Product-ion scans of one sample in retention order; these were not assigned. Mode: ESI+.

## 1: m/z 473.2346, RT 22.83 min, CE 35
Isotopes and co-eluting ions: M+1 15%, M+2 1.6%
# Product m/z	int [%]
368.251	100
265.176	57
369.113	25
340.683	16
455.191	16
426.138	13
133.054	12
258.743	12
325.180	11
295.192	10
221.066	9
406.068	9
302.301	9
427.127	8

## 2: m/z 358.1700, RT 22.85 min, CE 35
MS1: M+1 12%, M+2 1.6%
# Product m/z	int [%]
294.979	100
340.703	53
258.857	36
294.265	23
339.925	14
208.908	12
114.981	6
257.902	5
151.079	5
163.031	3
149.991	3
241.025	3
178.896	3
226.095	3

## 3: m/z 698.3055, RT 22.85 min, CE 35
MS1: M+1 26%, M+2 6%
# Product m/z	int [%]
680.282	100
488.197	91
579.857	90
652.243	89
566.161	75
620.126	61
531.839	50
662.274	46
408.078	46
600.480	22

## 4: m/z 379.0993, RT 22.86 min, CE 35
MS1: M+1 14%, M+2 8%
# Product m/z	int [%]
361.215	100
247.219	100
261.074	46
137.127	36
289.161	34
275.013	30
319.066	28
317.276	22
307.260	22
257.142	17
181.039	17
315.276	13
303.071	13
278.778	11

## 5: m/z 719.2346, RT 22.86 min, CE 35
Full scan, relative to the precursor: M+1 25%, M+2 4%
# Product m/z	int [%]
527.361	100
577.968	100
437.180	77
445.098	61
358.931	57
672.650	51
379.304	46
495.009	34
395.174	31
700.828	19
569.047	19

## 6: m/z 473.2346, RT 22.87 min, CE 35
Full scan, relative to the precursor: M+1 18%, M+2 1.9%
# Product m/z	int [%]
368.290	100
265.096	97
369.176	53
455.156	23
133.083	19
340.890	19
294.930	16
258.953	15
253.200	15
264.084	12
175.061	12
221.188	10
258.262	10
395.192	10

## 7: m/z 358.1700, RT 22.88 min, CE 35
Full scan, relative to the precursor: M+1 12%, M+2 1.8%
# Product m/z	int [%]
295.067	100
258.724	37
208.864	16
114.984	8
151.064	6
340.028	5
339.403	5
178.970	4
257.758	3
241.018	3
150.077	3
162.988	3
226.014	3
133.026	2

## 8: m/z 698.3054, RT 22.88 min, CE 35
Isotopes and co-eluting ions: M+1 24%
# Product m/z	int [%]
506.135	100
363.088	90
594.845	47
359.013	34
416.176	33
552.507	32
600.300	28
681.102	26
651.904	23
634.126	16

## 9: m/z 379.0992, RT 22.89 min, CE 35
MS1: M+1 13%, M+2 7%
# Product m/z	int [%]
247.135	100
361.202	67
245.101	44
333.237	44
360.368	39
261.156	32
335.304	28
369.308	25
313.137	23
331.985	23
370.386	21
318.135	20
289.125	19
290.990	16

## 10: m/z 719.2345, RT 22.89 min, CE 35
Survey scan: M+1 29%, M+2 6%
# Product m/z	int [%]
548.837	100
587.031	56
683.426	31
608.714	25
588.981	25
264.127	17
288.070	16
308.110	15
701.303	15
247.081	12
553.119	10

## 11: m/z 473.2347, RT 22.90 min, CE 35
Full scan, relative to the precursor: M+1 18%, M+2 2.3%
# Product m/z	int [%]
368.052	100
265.113	90
368.943	79
295.041	24
395.214	23
340.991	20
133.114	19
455.312	15
221.101	12
325.035	9
175.186	9
253.082	9
426.256	7
395.995	7

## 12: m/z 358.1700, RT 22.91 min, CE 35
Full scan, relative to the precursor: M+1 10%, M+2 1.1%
# Product m/z	int [%]
294.951	100
340.743	67
258.849	36
294.202	20
114.993	8
151.041	5
258.082	5
339.821	4
150.012	4
240.967	3
225.928	3
339.033	2
162.991	2
132.905	1

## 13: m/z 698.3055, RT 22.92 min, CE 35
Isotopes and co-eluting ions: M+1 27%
# Product m/z	int [%]
593.487	100
295.250	74
358.372	69
679.988	39
608.416	36
214.260	32
651.935	27
606.959	23
349.279	16

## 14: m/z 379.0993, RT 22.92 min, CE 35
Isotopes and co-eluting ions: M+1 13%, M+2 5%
# Product m/z	int [%]
260.978	100
360.918	78
247.125	65
331.946	42
181.045	26
324.826	25
333.003	21
291.122	20
245.849	16
277.084	15
256.980	12
348.284	11
334.277	11
202.853	10

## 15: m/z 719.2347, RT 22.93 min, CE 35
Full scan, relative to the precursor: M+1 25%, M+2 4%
# Product m/z	int [%]
355.690	100
701.556	85
335.062	69
379.401	40
395.210	36
349.355	24
420.871	21
585.110	19
590.249	15
556.924	13

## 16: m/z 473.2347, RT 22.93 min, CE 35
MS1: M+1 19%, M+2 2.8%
# Product m/z	int [%]
368.283	100
265.164	61
295.123	24
395.062	18
369.237	17
133.002	11
427.191	11
302.086	9
259.103	8
325.169	7
174.985	7
455.394	6
426.110	6
264.237	5

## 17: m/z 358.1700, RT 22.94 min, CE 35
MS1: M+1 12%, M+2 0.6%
# Product m/z	int [%]
295.093	100
340.741	60
208.970	14
114.928	10
151.021	6
339.408	6
340.018	5
226.080	4
150.107	4
257.777	3
241.044	3
276.922	3
208.249	2
162.902	2

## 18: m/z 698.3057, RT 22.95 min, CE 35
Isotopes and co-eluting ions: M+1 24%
# Product m/z	int [%]
518.229	100
579.612	69
679.469	62
632.144	49
533.285	49
599.858	37
280.726	29
430.166	23
608.150	21
446.307	19
652.398	13
365.160	13

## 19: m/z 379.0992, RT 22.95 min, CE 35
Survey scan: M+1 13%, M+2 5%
# Product m/z	int [%]
361.184	100
260.842	61
332.059	42
317.075	32
247.058	24
332.868	24
230.974	20
342.166	19
369.279	18
370.167	15
281.239	13
313.061	13
288.212	12
278.965	10

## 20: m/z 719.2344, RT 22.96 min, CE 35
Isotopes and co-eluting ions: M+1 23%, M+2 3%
# Product m/z	int [%]
378.424	100
621.889	64
343.404	59
437.068	44
302.298	42
395.375	19
396.352	17
567.117	12

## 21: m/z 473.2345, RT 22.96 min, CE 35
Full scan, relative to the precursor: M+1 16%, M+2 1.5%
# Product m/z	int [%]
265.251	100
368.830	93
367.933	47
295.006	25
258.744	25
427.102	20
455.121	18
133.117	18
394.958	16
175.005	14
340.917	13
221.002	11
397.050	11
339.374	11

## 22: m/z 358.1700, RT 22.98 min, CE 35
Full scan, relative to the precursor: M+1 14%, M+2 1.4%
# Product m/z	int [%]
294.870	100
340.671	49
258.864	31
208.929	12
339.963	7
151.113	6
114.968	5
257.989	5
339.062	3
150.092	2
226.087	2
240.895	2
276.925	2
162.888	2

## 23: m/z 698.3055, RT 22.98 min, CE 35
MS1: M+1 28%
# Product m/z	int [%]
475.996	100
377.272	63
521.371	37
592.621	24
515.076	22
505.982	22
357.876	17
653.057	13

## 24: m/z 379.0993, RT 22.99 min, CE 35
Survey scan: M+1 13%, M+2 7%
# Product m/z	int [%]
360.916	100
247.148	77
370.257	44
349.705	42
278.906	37
137.020	29
265.090	29
331.912	22
180.983	21
181.911	20
204.953	18
368.743	18
261.154	18
243.050	17

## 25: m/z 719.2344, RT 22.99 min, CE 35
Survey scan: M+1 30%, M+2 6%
# Product m/z	int [%]
498.458	100
425.418	81
548.837	80
335.086	78
687.251	67
701.378	50
365.314	48
277.045	30
438.226	25
394.873	21
587.284	20
429.670	19
379.214	9

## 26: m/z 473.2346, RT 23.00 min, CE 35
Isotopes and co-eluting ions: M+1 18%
# Product m/z	int [%]
368.356	100
265.143	64
369.196	27
295.057	22
395.042	21
455.108	12
325.169	11
341.108	11
253.101	10
426.376	9
133.074	9
175.207	7
360.419	5
221.183	5

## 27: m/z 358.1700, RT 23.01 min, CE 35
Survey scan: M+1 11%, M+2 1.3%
# Product m/z	int [%]
295.081	100
340.692	62
258.881	36
294.328	20
339.944	17
208.865	15
258.051	9
114.985	8
151.062	7
162.817	3
276.790	3
226.020	2
149.910	2
133.078	2

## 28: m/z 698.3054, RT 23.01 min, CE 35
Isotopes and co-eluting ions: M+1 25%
# Product m/z	int [%]
493.171	100
357.771	89
462.118	78
564.106	62
466.380	57
652.100	50
612.334	49
536.024	49
679.852	39
445.313	37
565.332	36
578.679	34
520.232	33
320.875	25

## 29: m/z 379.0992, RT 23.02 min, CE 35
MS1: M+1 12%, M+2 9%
# Product m/z	int [%]
247.143	100
361.215	63
261.117	39
278.949	24
231.071	21
333.092	21
137.071	16
317.171	15
277.258	15
342.918	12
349.982	12
360.056	11
265.199	11
254.865	11

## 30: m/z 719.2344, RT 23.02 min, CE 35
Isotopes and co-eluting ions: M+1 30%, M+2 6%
# Product m/z	int [%]
548.445	100
553.185	99
631.855	62
590.932	43
587.249	39
313.166	29
377.122	21
589.442	20
422.150	18
349.285	10

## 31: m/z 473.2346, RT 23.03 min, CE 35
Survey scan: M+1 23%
# Product m/z	int [%]
368.200	100
265.227	73
369.013	47
455.014	18
340.724	16
395.173	15
259.048	13
427.221	12
426.280	11
221.098	11
174.917	10
133.078	9
395.987	8
253.086	7

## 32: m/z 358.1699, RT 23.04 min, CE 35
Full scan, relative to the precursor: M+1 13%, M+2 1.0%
# Product m/z	int [%]
294.994	100
340.668	64
258.845	31
208.912	15
258.133	7
114.977	7
339.718	7
151.019	7
162.979	3
225.993	2
240.959	2
150.008	2
133.002	2
277.064	2

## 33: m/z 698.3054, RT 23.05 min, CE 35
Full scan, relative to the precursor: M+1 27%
# Product m/z	int [%]
651.484	100
652.261	81
340.005	56
601.298	42
221.077	41
465.476	36
460.453	32
536.039	32
489.792	28
566.523	26
358.321	25
312.196	22

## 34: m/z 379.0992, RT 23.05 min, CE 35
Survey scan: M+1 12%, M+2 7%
# Product m/z	int [%]
361.212	100
247.071	98
333.211	45
331.979	33
260.965	32
342.877	30
264.892	21
264.275	20
325.025	19
335.039	16
306.966	14
369.673	14
217.020	14
245.227	14

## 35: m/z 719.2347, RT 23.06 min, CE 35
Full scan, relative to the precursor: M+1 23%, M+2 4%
# Product m/z	int [%]
395.181	100
379.237	99
530.977	47
617.771	36
349.017	28
569.339	20
595.308	13

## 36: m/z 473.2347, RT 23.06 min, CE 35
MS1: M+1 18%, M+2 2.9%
# Product m/z	int [%]
264.993	100
368.394	86
295.029	31
369.129	30
454.889	18
133.047	18
427.009	17
258.285	15
340.699	13
302.674	11
175.023	10
221.080	9
253.182	9
258.951	9

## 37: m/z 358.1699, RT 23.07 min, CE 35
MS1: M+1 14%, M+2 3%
# Product m/z	int [%]
295.012	100
340.723	60
258.792	36
208.926	15
339.973	14
115.011	9
150.996	5
258.059	5
178.860	4
150.060	4
162.905	3
226.067	3
241.055	3
338.887	2

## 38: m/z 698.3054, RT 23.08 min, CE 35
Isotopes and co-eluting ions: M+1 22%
# Product m/z	int [%]
641.511	100
630.925	87
679.544	56
313.840	43
565.843	32
508.843	23
461.391	18
299.281	13

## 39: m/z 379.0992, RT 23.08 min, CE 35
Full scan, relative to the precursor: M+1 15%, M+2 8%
# Product m/z	int [%]
361.232	100
247.158	43
315.201	29
261.135	27
335.162	13
333.389	13
348.999	11
325.088	10
279.064	10
307.036	10
343.168	9
304.751	9
137.037	8
314.336	8

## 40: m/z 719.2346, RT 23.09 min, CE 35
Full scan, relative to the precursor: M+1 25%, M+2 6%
# Product m/z	int [%]
545.492	100
548.755	83
379.032	68
672.853	48
590.263	43
586.469	24

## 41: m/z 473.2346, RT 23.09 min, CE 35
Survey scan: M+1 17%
# Product m/z	int [%]
368.367	100
265.220	53
295.020	37
340.911	15
133.076	15
369.139	13
455.185	12
427.180	11
395.111	10
174.905	8
259.144	7
221.102	7
303.082	7
325.101	5

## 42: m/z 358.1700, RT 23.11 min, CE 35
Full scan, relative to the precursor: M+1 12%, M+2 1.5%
# Product m/z	int [%]
295.012	100
340.705	63
258.777	38
208.859	18
339.916	15
114.990	9
151.038	7
257.949	6
178.823	5
162.923	3
226.088	3
150.011	3
276.935	3
241.023	2

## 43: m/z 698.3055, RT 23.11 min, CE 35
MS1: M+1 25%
# Product m/z	int [%]
679.585	100
422.306	62
593.808	50
452.067	48
346.101	47
616.449	25
384.965	25
680.279	16
301.000	11

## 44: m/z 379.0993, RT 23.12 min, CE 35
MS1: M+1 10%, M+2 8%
# Product m/z	int [%]
361.107	100
247.055	96
279.168	36
264.981	28
369.375	24
360.275	22
333.159	20
313.065	19
180.839	19
287.195	19
215.096	18
289.296	18
261.099	18
335.278	16

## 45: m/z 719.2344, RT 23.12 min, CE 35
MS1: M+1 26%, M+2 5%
# Product m/z	int [%]
541.218	100
513.264	84
587.206	83
492.676	36
379.349	35

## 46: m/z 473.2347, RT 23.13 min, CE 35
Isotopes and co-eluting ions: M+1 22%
# Product m/z	int [%]
368.043	100
368.898	98
265.172	92
295.041	36
455.156	28
264.189	26
395.121	23
258.896	18
427.203	18
132.998	14
426.217	11
175.115	11
340.723	10
325.078	7

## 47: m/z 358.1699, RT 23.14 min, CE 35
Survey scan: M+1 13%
# Product m/z	int [%]
295.065	100
340.703	62
258.795	37
294.341	24
339.893	13
208.874	13
151.013	7
114.912	6
226.012	4
257.757	4
150.109	3
178.899	3
163.130	3
132.964	2

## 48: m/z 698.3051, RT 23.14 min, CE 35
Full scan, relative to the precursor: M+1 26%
# Product m/z	int [%]
676.336	100
680.024	82
528.169	68
332.222	35
667.874	31
395.386	25
680.656	20
592.112	17
516.330	9

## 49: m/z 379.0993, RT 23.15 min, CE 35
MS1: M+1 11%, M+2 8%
# Product m/z	int [%]
247.158	100
361.139	83
333.151	35
261.006	30
360.447	24
321.090	21
289.047	21
214.938	20
332.236	18
279.130	17
231.099	16
259.971	16
265.023	14
259.030	14

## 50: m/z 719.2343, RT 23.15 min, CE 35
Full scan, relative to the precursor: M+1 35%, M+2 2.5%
# Product m/z	int [%]
692.621	100
701.046	46
586.780	37
528.314	18
309.010	17

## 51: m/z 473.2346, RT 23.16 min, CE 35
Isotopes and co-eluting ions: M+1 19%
# Product m/z	int [%]
368.351	100
264.957	94
258.719	18
294.968	18
132.999	18
340.844	16
369.121	14
455.041	11
426.192	10
427.126	10
221.039	8
253.189	8
174.981	8
325.096	7

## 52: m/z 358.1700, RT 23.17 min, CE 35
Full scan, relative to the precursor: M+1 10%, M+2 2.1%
# Product m/z	int [%]
295.040	100
340.659	62
258.828	37
294.329	23
208.859	15
339.843	12
151.111	9
114.965	8
257.803	5
178.797	5
150.024	3
276.861	3
132.996	3
225.930	3

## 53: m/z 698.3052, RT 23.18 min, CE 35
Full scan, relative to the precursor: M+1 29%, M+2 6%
# Product m/z	int [%]
680.406	100
665.596	87
634.103	47
550.057	44
580.100	37
571.761	33
679.283	20
565.398	17

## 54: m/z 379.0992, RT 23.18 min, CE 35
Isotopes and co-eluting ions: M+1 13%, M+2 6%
# Product m/z	int [%]
360.887	100
247.052	35
331.122	27
255.296	22
263.095	21
278.994	20
317.201	15
261.107	13
319.298	11
361.988	11
368.182	10
264.770	10
349.237	9
277.180	9

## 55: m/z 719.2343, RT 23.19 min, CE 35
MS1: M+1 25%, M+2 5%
# Product m/z	int [%]
573.171	100
480.930	66
587.206	60
316.885	57
584.130	41
700.893	35
661.927	29
552.887	13

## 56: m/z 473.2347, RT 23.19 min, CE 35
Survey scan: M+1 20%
# Product m/z	int [%]
265.092	100
368.384	79
455.075	27
369.096	24
426.974	21
294.942	20
258.878	18
133.065	18
221.139	14
341.104	13
325.092	10
175.090	9
253.052	6
357.338	4

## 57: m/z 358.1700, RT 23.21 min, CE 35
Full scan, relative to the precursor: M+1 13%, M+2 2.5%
# Product m/z	int [%]
294.853	100
340.700	52
258.787	31
339.808	10
208.986	9
151.150	7
115.006	6
258.127	3
240.847	2
178.903	2
225.984	2
277.075	2
162.944	2
150.056	2

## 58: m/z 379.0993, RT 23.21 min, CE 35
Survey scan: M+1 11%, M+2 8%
# Product m/z	int [%]
361.096	100
247.075	80
360.195	31
261.198	29
276.083	28
332.197	24
180.918	22
278.946	21
289.142	16
263.013	16
315.147	15
303.066	14
272.995	14
149.110	13

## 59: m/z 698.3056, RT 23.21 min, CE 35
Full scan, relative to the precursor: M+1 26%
# Product m/z	int [%]
607.818	100
566.482	28
600.357	26
562.101	15
680.848	15
528.629	15
448.089	14
506.215	14
305.940	11
680.111	8
255.294	7

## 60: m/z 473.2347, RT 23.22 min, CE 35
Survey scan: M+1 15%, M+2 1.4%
# Product m/z	int [%]
368.292	100
265.162	70
369.161	24
295.022	15
264.210	14
426.189	11
427.209	10
341.020	9
395.081	9
455.212	8
133.091	7
425.240	5
461.333	5
397.099	5

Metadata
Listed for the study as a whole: Petroselinum crispum, blank sample
MS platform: LTQ-FT (Thermo Fisher Scientific)
This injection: treatment: cultivation shelf grown, 15N labeled; organism: Petroselinum crispum; tissue: shoot
Title: LC-MS analysis of parsley
